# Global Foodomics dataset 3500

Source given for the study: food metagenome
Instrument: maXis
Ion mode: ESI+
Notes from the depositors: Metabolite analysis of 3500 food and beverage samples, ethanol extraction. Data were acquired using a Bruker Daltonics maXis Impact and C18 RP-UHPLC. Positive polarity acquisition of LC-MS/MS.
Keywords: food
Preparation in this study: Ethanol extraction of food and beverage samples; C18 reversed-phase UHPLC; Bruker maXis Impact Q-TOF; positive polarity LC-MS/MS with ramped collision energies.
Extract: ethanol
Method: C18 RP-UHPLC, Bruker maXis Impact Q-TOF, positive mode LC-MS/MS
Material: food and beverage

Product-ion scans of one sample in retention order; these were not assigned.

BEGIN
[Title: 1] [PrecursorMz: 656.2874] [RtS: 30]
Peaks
247.1277	100%
118.0871	23%
145.0518	14%
230.1007	14%
248.1329	10%
130.0516	7%
184.0990	7%
163.0616	5%
127.0387	4%
432.1420	4%
END

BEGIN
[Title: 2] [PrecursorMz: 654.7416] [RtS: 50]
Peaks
371.0981	100%
443.1556	58%
462.1301	47%
407.1279	37%
145.0484	31%
443.6575	31%
191.0374	24%
394.1255	21%
390.0713	21%
358.0928	20%
408.0835	19%
227.0690	18%
381.0710	13%
344.0876	11%
END

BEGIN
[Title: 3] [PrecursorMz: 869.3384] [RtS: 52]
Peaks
446.1637	100%
447.1667	20%
443.1551	11%
443.6572	5%
448.1709	4%
END

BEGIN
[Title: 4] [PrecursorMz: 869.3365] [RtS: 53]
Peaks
446.1642	100%
447.1664	21%
443.1549	10%
443.6571	5%
END

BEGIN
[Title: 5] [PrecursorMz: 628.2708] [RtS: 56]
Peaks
188.0704	100%
205.0977	34%
189.0740	13%
625.0350	10%
END

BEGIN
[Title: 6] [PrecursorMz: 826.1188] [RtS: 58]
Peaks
622.0297	100%
188.0702	30%
205.0979	14%
623.0307	14%
203.0542	4%
END

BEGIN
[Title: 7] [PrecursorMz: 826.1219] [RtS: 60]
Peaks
622.0290	100%
188.0707	28%
623.0327	16%
205.0972	16%
END

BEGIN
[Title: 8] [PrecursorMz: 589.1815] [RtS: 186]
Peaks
589.1815	100%
367.1086	10%
279.0379	10%
529.1611	7%
427.1306	6%
241.0763	4%
325.0980	3%
307.0803	3%
321.0570	3%
283.0818	3%
385.1180	2%
368.1154	2%
558.0179	2%
530.1740	2%
END

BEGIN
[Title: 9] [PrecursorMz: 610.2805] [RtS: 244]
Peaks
179.0490	100%
308.0928	51%
162.0234	42%
121.0642	39%
610.2775	31%
303.1968	23%
233.0572	22%
378.2136	14%
161.0960	13%
76.0225	9%
535.2429	8%
130.0490	7%
272.0629	7%
180.0491	6%
END

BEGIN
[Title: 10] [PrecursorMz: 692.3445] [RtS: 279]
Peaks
692.3427	100%
302.1502	82%
465.2136	69%
437.2175	67%
564.2821	48%
217.1318	36%
413.1795	32%
466.2167	26%
303.1524	21%
245.1291	20%
136.0748	19%
548.2492	19%
664.3445	18%
536.2860	18%
END

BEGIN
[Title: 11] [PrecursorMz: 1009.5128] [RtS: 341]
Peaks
1009.5152	100%
512.2357	15%
611.3008	13%
896.4340	13%
981.5236	12%
839.4043	9%
484.2402	9%
740.3452	8%
513.2280	8%
840.4059	8%
982.5184	8%
910.4494	7%
326.1524	7%
268.1660	6%
END

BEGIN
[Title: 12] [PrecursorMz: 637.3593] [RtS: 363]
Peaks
120.0803	100%
248.1290	64%
440.2164	60%
395.1939	34%
637.3594	28%
170.1543	24%
441.2181	23%
198.1503	23%
309.2159	23%
329.1515	21%
265.1548	20%
412.2202	19%
249.1297	18%
86.0958	16%
END
